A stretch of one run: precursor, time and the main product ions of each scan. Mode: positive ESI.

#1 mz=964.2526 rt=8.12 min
(147.0650) 27, (149.0448) 40
(167.0529) 27, (207.0328) 31
(209.0123) 13, (221.0840) 24
(225.0428) 72, (239.0950) 61
(240.0896) 16, (266.9979) 19
(281.0512) 41, (285.0055) 27
(299.0627) 100, (300.0597) 34
(341.0165) 16, (342.0151) 13
(344.9806) 17, (355.0687) 42
(356.0700) 26, (359.0292) 38
(360.0292) 13, (400.9885) 14
(415.0339) 16, (418.9965) 15
(429.0864) 44, (430.0861) 16
(431.0916) 15, (503.1111) 29

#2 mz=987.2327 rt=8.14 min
(149.0446) 25, (167.0552) 14
(221.0829) 12, (225.0430) 21
(226.0440) 12, (239.0967) 23
(240.0984) 18, (241.0958) 11
(281.0526) 12, (283.0426) 14
(299.0628) 35, (300.0635) 14
(301.0598) 22, (355.0723) 21
(357.0689) 15, (358.0679) 14
(359.0281) 11, (360.0267) 12
(361.0199) 14, (362.0261) 12
(429.0891) 12, (430.0871) 17
(431.0883) 16, (503.1106) 10
(504.1088) 13, (505.0999) 16
(985.2360) 100, (987.2304) 71

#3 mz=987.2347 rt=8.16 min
(149.0445) 15, (221.0859) 9
(225.0425) 13, (227.0407) 11
(239.0943) 29, (240.0952) 12
(241.0938) 12, (281.0519) 9
(299.0616) 29, (300.0618) 17
(301.0580) 18, (355.0683) 17
(356.0675) 20, (357.0679) 20
(358.0671) 13, (429.0896) 21
(430.0876) 19, (431.0869) 29
(432.0872) 11, (503.1078) 9
(504.1066) 16, (505.1057) 26
(506.1105) 16, (507.1053) 9
(983.2714) 11, (984.2865) 9
(985.2344) 100, (987.2332) 83

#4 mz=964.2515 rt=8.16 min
(147.0644) 13, (149.0450) 36
(167.0537) 27, (221.0853) 25
(225.0438) 53, (239.0950) 80
(240.0962) 16, (241.0912) 11
(266.9962) 11, (281.0483) 25
(285.0058) 13, (295.1033) 20
(299.0603) 100, (300.0632) 29
(301.0606) 20, (344.9799) 12
(355.0703) 92, (356.0725) 26
(357.0675) 15, (359.0289) 32
(373.0793) 11, (415.0385) 18
(429.0882) 84, (430.0908) 28
(431.0869) 27, (503.1066) 56
(504.1039) 27, (505.1057) 19

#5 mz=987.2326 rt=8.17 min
(147.0649) 12, (149.0458) 15
(167.0542) 23, (221.0815) 15
(225.0423) 23, (239.0919) 33
(281.0528) 16, (285.0128) 12
(295.1040) 15, (299.0605) 53
(300.0602) 22, (301.0613) 23
(355.0676) 22, (356.0695) 17
(357.0677) 17, (359.0279) 21
(360.0254) 11, (429.0885) 16
(430.0917) 19, (431.0865) 25
(432.0868) 17, (503.1078) 11
(504.1115) 16, (505.1079) 21
(506.1051) 25, (983.2786) 21
(985.2313) 100, (987.2282) 89

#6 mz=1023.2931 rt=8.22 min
(149.0467) 24, (167.0541) 21
(221.0847) 18, (225.0422) 34
(239.0939) 77, (240.0944) 23
(281.0506) 30, (285.0097) 14
(295.1050) 22, (299.0615) 87
(300.0639) 15, (301.0566) 12
(341.0186) 14, (344.9760) 13
(355.0678) 81, (356.0699) 18
(357.0758) 11, (359.0268) 44
(360.0302) 13, (369.1240) 10
(415.0356) 13, (416.0370) 9
(429.0886) 100, (430.0884) 50
(431.0847) 21, (503.1069) 70
(504.1059) 36, (505.1095) 23

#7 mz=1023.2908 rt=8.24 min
(147.0666) 13, (149.0451) 21
(167.0541) 17, (221.0838) 24
(225.0428) 35, (239.0943) 71
(240.0935) 18, (266.9959) 10
(281.0547) 25, (283.0314) 10
(285.0100) 23, (299.0601) 95
(300.0620) 42, (301.0569) 18
(355.0692) 100, (356.0748) 37
(357.0632) 14, (359.0270) 28
(360.0329) 10, (369.1198) 23
(415.0358) 14, (429.0896) 92
(430.0881) 48, (431.0854) 21
(503.1069) 98, (504.1094) 41
(505.1045) 40, (506.1017) 12

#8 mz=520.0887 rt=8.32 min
(91.0636) 11, (115.9636) 12
(117.9604) 10, (123.9391) 10
(149.0441) 100, (150.0592) 18
(151.0083) 11, (165.0798) 12
(167.0522) 15, (171.0580) 16
(176.9824) 10, (223.9628) 14
(224.9004) 10, (229.0224) 19
(230.1410) 10, (265.0121) 21
(272.9688) 14, (282.2418) 13
(309.9923) 12, (346.9679) 16
(359.0367) 15, (395.9350) 12
(415.0490) 17, (418.9283) 15
(431.9888) 10, (442.0082) 12
(474.8263) 11, (495.0507) 15

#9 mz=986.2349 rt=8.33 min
(147.0664) 21, (149.0443) 43
(167.0561) 36, (221.0857) 37
(225.0416) 47, (226.0423) 21
(239.0941) 65, (240.0944) 20
(281.0516) 18, (299.0618) 100
(300.0622) 50, (301.0600) 36
(344.9776) 18, (355.0694) 42
(356.0715) 33, (357.0676) 41
(359.0263) 38, (360.0303) 24
(361.0265) 23, (429.0883) 35
(430.0869) 29, (431.0896) 39
(503.1036) 22, (504.1051) 25
(505.1037) 36, (506.1036) 18
(982.2780) 17, (986.2339) 90

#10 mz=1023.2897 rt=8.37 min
(147.0634) 14, (149.0446) 27
(167.0548) 15, (221.0852) 21
(225.0437) 25, (239.0950) 62
(240.0973) 9, (241.0918) 8
(267.0041) 8, (281.0527) 23
(282.0522) 9, (285.0118) 12
(295.1033) 19, (299.0611) 88
(300.0605) 22, (301.0607) 17
(355.0704) 46, (356.0695) 24
(357.0675) 19, (359.0288) 23
(360.0295) 9, (369.1213) 9
(429.0886) 100, (430.0928) 27
(431.0881) 25, (503.1083) 67
(504.1052) 25, (505.1088) 24

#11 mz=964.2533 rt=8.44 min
(147.0634) 19, (149.0447) 34
(167.0557) 22, (207.0318) 13
(221.0833) 19, (225.0424) 51
(239.0950) 73, (240.0926) 11
(266.9999) 9, (281.0538) 18
(285.0086) 14, (295.1037) 21
(299.0620) 100, (300.0610) 26
(301.0589) 21, (344.9764) 12
(355.0703) 74, (356.0695) 24
(357.0712) 20, (359.0274) 45
(360.0277) 16, (415.0383) 15
(429.0894) 78, (430.0870) 35
(431.0854) 18, (503.1068) 60
(504.1086) 26, (505.1067) 11

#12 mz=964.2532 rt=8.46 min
(147.0641) 16, (149.0431) 32
(167.0545) 25, (221.0844) 26
(225.0427) 40, (239.0953) 72
(240.0955) 16, (267.0000) 12
(281.0521) 19, (285.0071) 13
(295.1017) 23, (299.0611) 100
(300.0618) 26, (301.0603) 13
(341.0182) 9, (344.9753) 11
(355.0691) 79, (356.0701) 26
(357.0641) 15, (359.0290) 38
(360.0291) 9, (415.0364) 21
(429.0880) 93, (430.0927) 30
(431.0868) 18, (503.1076) 42
(504.1082) 16, (505.1055) 15

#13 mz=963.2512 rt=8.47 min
(147.0660) 23, (149.0435) 38
(167.0551) 37, (207.0326) 15
(221.0832) 24, (225.0421) 48
(239.0944) 80, (240.0939) 23
(281.0518) 30, (283.0275) 13
(285.0096) 21, (295.1031) 21
(299.0622) 100, (300.0604) 31
(301.0612) 14, (341.0185) 14
(344.9756) 12, (355.0704) 69
(356.0706) 25, (359.0285) 33
(360.0301) 17, (415.0350) 17
(429.0883) 76, (430.0893) 40
(431.0856) 20, (503.1075) 43
(504.1075) 17, (505.1021) 11

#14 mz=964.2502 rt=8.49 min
(149.0432) 24, (167.0553) 18
(207.0318) 9, (221.0834) 23
(225.0419) 34, (239.0939) 69
(240.0962) 16, (281.0507) 25
(285.0101) 9, (295.1022) 24
(299.0611) 100, (300.0624) 21
(301.0610) 15, (341.0112) 9
(355.0693) 65, (356.0688) 22
(357.0671) 17, (359.0276) 36
(360.0273) 9, (361.0254) 8
(369.1229) 9, (415.0366) 20
(429.0878) 72, (430.0909) 21
(431.0833) 17, (503.1061) 48
(504.1085) 23, (505.1059) 11

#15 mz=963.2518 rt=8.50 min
(147.0652) 17, (149.0444) 33
(167.0545) 31, (207.0317) 13
(221.0818) 24, (225.0426) 32
(239.0946) 71, (240.0967) 15
(266.9985) 15, (281.0501) 28
(285.0101) 15, (295.0999) 21
(299.0616) 100, (300.0634) 21
(301.0612) 19, (341.0175) 10
(344.9741) 12, (355.0694) 74
(356.0710) 13, (359.0261) 34
(369.1202) 10, (415.0341) 19
(429.0878) 87, (430.0847) 21
(431.0875) 16, (503.1085) 41
(504.1045) 15, (505.1037) 12

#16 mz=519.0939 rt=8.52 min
(91.0586) 32, (147.0649) 33
(149.0444) 100, (150.0410) 19
(163.9142) 15, (167.0546) 26
(167.1061) 16, (168.0365) 13
(168.0576) 19, (195.9807) 14
(205.0545) 11, (211.0921) 11
(233.0670) 11, (239.0938) 24
(240.9481) 11, (265.0142) 15
(267.9931) 11, (268.9871) 18
(290.8245) 11, (293.1779) 11
(354.0342) 11, (384.9523) 12
(388.9744) 16, (406.8573) 13
(459.0458) 16, (460.0215) 15
(498.0514) 20, (500.9243) 13

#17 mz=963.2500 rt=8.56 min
(147.0640) 12, (149.0455) 29
(167.0581) 16, (207.0322) 13
(221.0856) 31, (225.0426) 27
(239.0951) 69, (240.0970) 10
(266.9989) 13, (281.0496) 19
(285.0071) 13, (295.1046) 13
(299.0608) 100, (300.0611) 21
(301.0585) 12, (344.9767) 10
(355.0712) 61, (356.0713) 24
(357.0625) 9, (359.0276) 31
(369.1235) 10, (415.0337) 17
(429.0886) 69, (430.0884) 30
(431.0910) 12, (503.1069) 40
(504.1084) 22, (505.1081) 15

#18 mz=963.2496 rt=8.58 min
(147.0654) 13, (149.0440) 32
(167.0538) 43, (207.0315) 15
(221.0824) 19, (225.0421) 62
(226.0444) 19, (239.0932) 55
(240.0943) 19, (266.9977) 29
(281.0500) 13, (283.0349) 13
(285.0062) 24, (295.1014) 16
(299.0616) 100, (300.0636) 23
(301.0593) 17, (341.0202) 14
(355.0683) 76, (356.0661) 22
(359.0302) 42, (361.0290) 16
(415.0368) 21, (429.0852) 82
(430.0880) 36, (503.1093) 57
(504.1064) 17, (505.0996) 13

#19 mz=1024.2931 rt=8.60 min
(147.0652) 20, (149.0444) 30
(167.0544) 20, (221.0868) 26
(225.0422) 18, (226.0391) 10
(239.0937) 76, (240.0961) 25
(267.0000) 15, (281.0515) 34
(283.0291) 10, (285.0057) 13
(295.1022) 14, (299.0598) 92
(300.0632) 30, (301.0631) 13
(341.0141) 12, (355.0712) 72
(356.0715) 29, (357.0620) 12
(359.0262) 42, (418.9896) 11
(429.0887) 100, (430.0889) 32
(431.0839) 18, (503.1067) 71
(504.1057) 33, (505.1062) 23

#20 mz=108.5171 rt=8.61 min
(79.9916) 100

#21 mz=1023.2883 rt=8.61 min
(147.0645) 13, (149.0449) 46
(167.0550) 26, (207.0326) 16
(221.0835) 25, (225.0423) 47
(239.0938) 63, (240.0977) 18
(241.0928) 14, (281.0502) 27
(285.0073) 21, (295.1037) 15
(299.0611) 100, (300.0622) 29
(301.0587) 15, (341.0183) 17
(344.9795) 16, (355.0675) 69
(356.0704) 29, (357.0684) 13
(359.0294) 42, (360.0284) 18
(373.0827) 14, (429.0876) 89
(430.0909) 38, (503.1053) 54
(504.1068) 18, (505.1087) 19

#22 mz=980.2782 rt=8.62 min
(147.0652) 16, (149.0443) 30
(167.0561) 16, (221.0839) 26
(225.0431) 37, (239.0947) 73
(240.0935) 13, (281.0511) 25
(285.0089) 19, (295.1016) 23
(299.0621) 88, (300.0628) 20
(301.0587) 14, (341.0180) 11
(344.9774) 12, (355.0694) 83
(356.0695) 28, (357.0685) 20
(359.0273) 32, (369.1232) 16
(415.0346) 14, (429.0882) 100
(430.0904) 43, (431.0862) 25
(503.1072) 93, (504.1072) 40
(505.1063) 28, (980.2795) 25

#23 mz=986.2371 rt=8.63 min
(147.0647) 35, (149.0442) 52
(167.0558) 37, (207.0327) 22
(221.0854) 34, (225.0416) 62
(239.0947) 92, (240.0977) 39
(241.0927) 23, (281.0512) 38
(282.0518) 23, (285.0107) 34
(299.0615) 100, (300.0630) 61
(301.0572) 45, (355.0700) 71
(356.0693) 33, (357.0689) 53
(359.0268) 32, (361.0227) 26
(429.0898) 62, (430.0908) 45
(431.0869) 63, (503.1115) 31
(504.1092) 36, (505.1058) 55
(982.2807) 29, (986.2342) 99

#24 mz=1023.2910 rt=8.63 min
(147.0654) 21, (149.0439) 19
(167.0563) 17, (207.0330) 20
(221.0823) 34, (225.0430) 65
(239.0946) 63, (240.0945) 15
(281.0500) 23, (285.0096) 20
(299.0622) 100, (300.0634) 19
(301.0573) 13, (326.9659) 14
(342.9972) 14, (344.9789) 19
(355.0685) 65, (356.0704) 27
(357.0679) 14, (359.0290) 43
(360.0308) 20, (369.1164) 12
(429.0888) 64, (430.0877) 27
(431.0829) 19, (503.1078) 42
(504.1080) 14, (505.1016) 14

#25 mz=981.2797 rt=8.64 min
(147.0638) 11, (149.0446) 25
(167.0557) 18, (207.0321) 10
(221.0850) 26, (225.0426) 38
(239.0944) 58, (240.0959) 15
(281.0517) 23, (285.0081) 16
(295.1031) 20, (299.0608) 100
(300.0620) 23, (301.0598) 14
(341.0182) 11, (355.0692) 92
(356.0699) 24, (357.0657) 15
(359.0275) 31, (369.1241) 12
(415.0384) 10, (429.0876) 91
(430.0894) 44, (431.0887) 31
(503.1069) 73, (504.1086) 32
(505.1064) 24, (981.2781) 18

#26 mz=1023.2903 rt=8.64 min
(147.0650) 32, (149.0437) 29
(167.0563) 16, (207.0332) 15
(221.0832) 20, (225.0422) 50
(239.0954) 72, (281.0499) 20
(282.0505) 12, (285.0117) 22
(295.1019) 30, (299.0599) 92
(300.0626) 21, (301.0608) 11
(341.0175) 11, (344.9795) 18
(355.0705) 79, (356.0715) 30
(357.0712) 13, (359.0294) 39
(360.0312) 12, (429.0888) 100
(430.0923) 38, (431.0885) 25
(432.0834) 15, (503.1083) 88
(504.1079) 40, (505.1044) 25

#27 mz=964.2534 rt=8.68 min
(147.0652) 11, (149.0452) 25
(167.0551) 33, (221.0849) 19
(225.0429) 25, (239.0934) 56
(240.0955) 18, (281.0536) 23
(285.0084) 10, (286.0098) 10
(295.1010) 16, (299.0616) 100
(300.0644) 22, (301.0607) 13
(313.1125) 11, (344.9749) 12
(355.0706) 82, (356.0686) 25
(357.0656) 15, (359.0287) 39
(415.0428) 10, (416.0441) 16
(429.0870) 83, (430.0885) 25
(431.0812) 18, (503.1093) 41
(504.1085) 29, (505.1050) 17

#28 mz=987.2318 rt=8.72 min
(147.0638) 11, (149.0447) 10
(167.0558) 15, (225.0418) 16
(239.0946) 17, (240.0952) 8
(241.0950) 12, (281.0539) 10
(299.0612) 21, (300.0615) 11
(301.0615) 16, (355.0696) 18
(356.0710) 12, (357.0677) 16
(358.0714) 9, (359.0285) 8
(361.0266) 9, (429.0881) 17
(430.0897) 21, (431.0874) 21
(432.0846) 12, (503.1082) 9
(504.1058) 12, (505.1040) 14
(506.1034) 15, (983.2723) 11
(985.2336) 100, (987.2333) 80

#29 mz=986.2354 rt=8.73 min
(149.0444) 25, (221.0840) 24
(225.0445) 23, (239.0938) 57
(240.0961) 26, (241.0946) 14
(281.0479) 14, (299.0608) 72
(300.0627) 30, (301.0604) 25
(355.0690) 60, (356.0718) 49
(357.0652) 31, (359.0276) 19
(360.0286) 16, (361.0266) 15
(429.0880) 55, (430.0899) 42
(431.0858) 50, (432.0853) 31
(503.1072) 41, (504.1099) 46
(505.1050) 64, (506.1071) 22
(982.2733) 24, (983.2777) 21
(984.2736) 17, (986.2333) 100

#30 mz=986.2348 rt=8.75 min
(149.0447) 34, (221.0838) 31
(225.0444) 52, (226.0441) 18
(239.0939) 72, (240.0958) 18
(241.0907) 23, (295.1025) 20
(299.0621) 76, (300.0623) 51
(301.0588) 38, (355.0719) 46
(356.0726) 37, (357.0659) 44
(359.0285) 31, (361.0290) 23
(429.0894) 49, (430.0878) 46
(431.0847) 69, (432.0862) 20
(503.1059) 36, (504.1055) 41
(505.1051) 58, (506.1087) 30
(982.2778) 29, (983.2721) 29
(984.2748) 19, (986.2327) 100

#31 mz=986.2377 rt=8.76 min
(147.0635) 23, (149.0441) 19
(167.0546) 16, (221.0833) 20
(225.0419) 35, (239.0949) 59
(240.0962) 27, (266.9998) 14
(281.0489) 15, (285.0131) 13
(295.1044) 13, (299.0615) 68
(300.0627) 34, (301.0581) 28
(355.0700) 47, (356.0700) 24
(357.0712) 28, (359.0301) 18
(429.0896) 52, (430.0881) 35
(431.0847) 42, (503.1098) 35
(504.1071) 35, (505.1040) 41
(506.1035) 14, (982.2764) 15
(983.2833) 16, (986.2346) 100

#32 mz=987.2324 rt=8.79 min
(149.0486) 14, (167.0554) 12
(221.0833) 19, (225.0439) 22
(239.0944) 36, (240.0959) 23
(281.0526) 15, (285.0116) 12
(299.0634) 27, (300.0626) 24
(301.0596) 35, (355.0674) 21
(356.0693) 26, (357.0671) 26
(361.0239) 17, (429.0901) 25
(430.0906) 26, (431.0875) 32
(432.0825) 17, (503.1098) 12
(504.1057) 17, (505.1048) 32
(506.1052) 13, (507.1100) 14
(983.2730) 17, (984.2771) 16
(985.2299) 96, (987.2347) 100

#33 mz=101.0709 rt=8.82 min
(98.0053) 24, (101.0698) 100

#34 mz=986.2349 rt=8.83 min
(149.0442) 36, (167.0542) 29
(221.0870) 27, (225.0426) 41
(239.0964) 62, (240.0974) 29
(241.0930) 21, (281.0492) 22
(295.1028) 26, (299.0605) 89
(300.0629) 37, (301.0586) 50
(355.0692) 69, (356.0671) 37
(357.0707) 38, (359.0288) 21
(360.0294) 19, (429.0879) 60
(430.0899) 55, (431.0882) 100
(432.0846) 18, (503.1085) 34
(504.1085) 46, (505.1075) 54
(506.1083) 19, (982.2748) 25
(983.2755) 37, (986.2355) 76

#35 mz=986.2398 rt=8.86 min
(149.0450) 52, (167.0560) 23
(207.0342) 24, (221.0829) 47
(225.0455) 40, (239.0961) 69
(240.0950) 39, (241.0923) 27
(281.0516) 26, (299.0621) 100
(300.0612) 38, (301.0579) 39
(355.0713) 73, (356.0710) 32
(357.0691) 44, (359.0280) 33
(361.0279) 22, (429.0909) 60
(430.0914) 41, (431.0835) 60
(432.0884) 27, (503.1122) 45
(504.1108) 43, (505.1111) 71
(506.1056) 26, (982.2772) 36
(983.2743) 23, (986.2352) 99

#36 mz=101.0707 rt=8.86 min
(98.0028) 16, (101.0720) 100

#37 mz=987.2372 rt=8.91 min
(149.0439) 24, (167.0551) 22
(207.0296) 21, (221.0851) 26
(225.0437) 21, (226.0430) 15
(239.0958) 35, (240.0980) 17
(241.0951) 16, (285.0062) 19
(295.1043) 16, (299.0603) 35
(300.0607) 26, (301.0598) 29
(302.0583) 18, (355.0703) 25
(356.0725) 30, (359.0288) 17
(429.0858) 21, (430.0906) 37
(431.0883) 30, (504.1124) 22
(505.1046) 17, (506.1038) 17
(507.1031) 15, (983.2733) 18
(985.2313) 100, (987.2325) 79

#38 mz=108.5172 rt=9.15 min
(88.0036) 100

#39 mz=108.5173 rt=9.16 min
(96.0099) 36, (97.0101) 100

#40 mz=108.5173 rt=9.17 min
(87.9969) 100, (106.0208) 50

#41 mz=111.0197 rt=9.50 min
(79.0003) 22, (84.0020) 10
(88.0029) 100, (89.0023) 19
(97.0102) 90, (97.9755) 6
(98.0149) 10, (100.0146) 8
(106.0151) 18, (109.0761) 8

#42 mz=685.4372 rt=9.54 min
(665.4495) 1, (685.4360) 100

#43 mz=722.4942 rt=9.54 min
(251.0460) 8, (307.1090) 2
(327.0770) 13, (383.1360) 6
(439.2001) 18, (439.2398) 3
(440.2093) 5, (495.2672) 29
(496.2693) 7, (551.3278) 5
(552.3361) 3, (607.3894) 18
(608.4097) 5, (663.4525) 39
(664.4550) 22, (665.4581) 4
(685.4359) 100, (686.4379) 31
(687.4496) 3

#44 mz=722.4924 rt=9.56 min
(119.0855) 3, (136.0722) 4
(208.0309) 4, (223.0426) 3
(300.0637) 4, (327.0461) 4
(327.0780) 17, (328.0784) 6
(383.1425) 17, (439.2038) 21
(440.2083) 4, (479.8467) 4
(495.2639) 26, (496.2397) 5
(496.2730) 9, (497.2798) 5
(504.9442) 5, (551.3339) 7
(555.0209) 3, (607.3949) 12
(608.3883) 7, (663.3900) 3
(663.4520) 40, (664.4474) 22
(665.4611) 9, (676.9425) 4
(685.4355) 100, (686.4402) 20

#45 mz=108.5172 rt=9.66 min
(78.9986) 100, (80.0503) 30

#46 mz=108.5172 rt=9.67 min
(80.0491) 73, (88.0049) 100

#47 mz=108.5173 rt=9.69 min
(97.0098) 100, (98.9501) 95

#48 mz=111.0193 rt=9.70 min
(79.0337) 15, (79.9952) 26
(88.0043) 95, (89.0038) 25
(97.0096) 100, (98.0075) 22
(106.0141) 23

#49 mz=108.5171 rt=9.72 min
(88.0023) 90, (88.9988) 100
(92.0478) 50

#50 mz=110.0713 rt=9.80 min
(78.9999) 30, (83.0583) 12
(88.0031) 76, (97.0104) 67
(98.0116) 19, (100.0130) 18
(106.0153) 17, (110.0753) 100

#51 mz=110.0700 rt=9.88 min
(78.9992) 6, (79.9976) 7
(82.0623) 7, (88.0020) 12
(88.9986) 4, (93.0500) 3
(97.0096) 33, (98.0085) 11
(100.0102) 5, (106.0146) 15
(110.0710) 100

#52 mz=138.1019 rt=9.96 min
(80.9471) 7, (97.0749) 6
(98.0941) 5, (110.0947) 4
(121.0576) 6, (122.1080) 7
(138.1006) 100

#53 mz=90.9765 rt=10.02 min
(78.9998) 15, (79.0165) 8
(88.0031) 100, (88.9992) 14

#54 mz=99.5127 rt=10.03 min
(74.9371) 3, (78.9999) 7
(87.0042) 19, (88.0045) 63
(89.0028) 19, (90.9472) 3
(93.0038) 2, (96.0101) 11
(96.0373) 2, (97.0097) 100
(98.0068) 23

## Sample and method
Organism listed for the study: Homo sapiens
Acquired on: maXis
This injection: extract: SPE, 100% methanol elution; strain: Lactobacillus gasseri EX336960VC16; material: culture supernatant; method: C18 reverse phase, positive ESI, maXis Impact HD; medium: tryptic soy broth; setting: anaerobic
Study: HMP cultures full set
Repository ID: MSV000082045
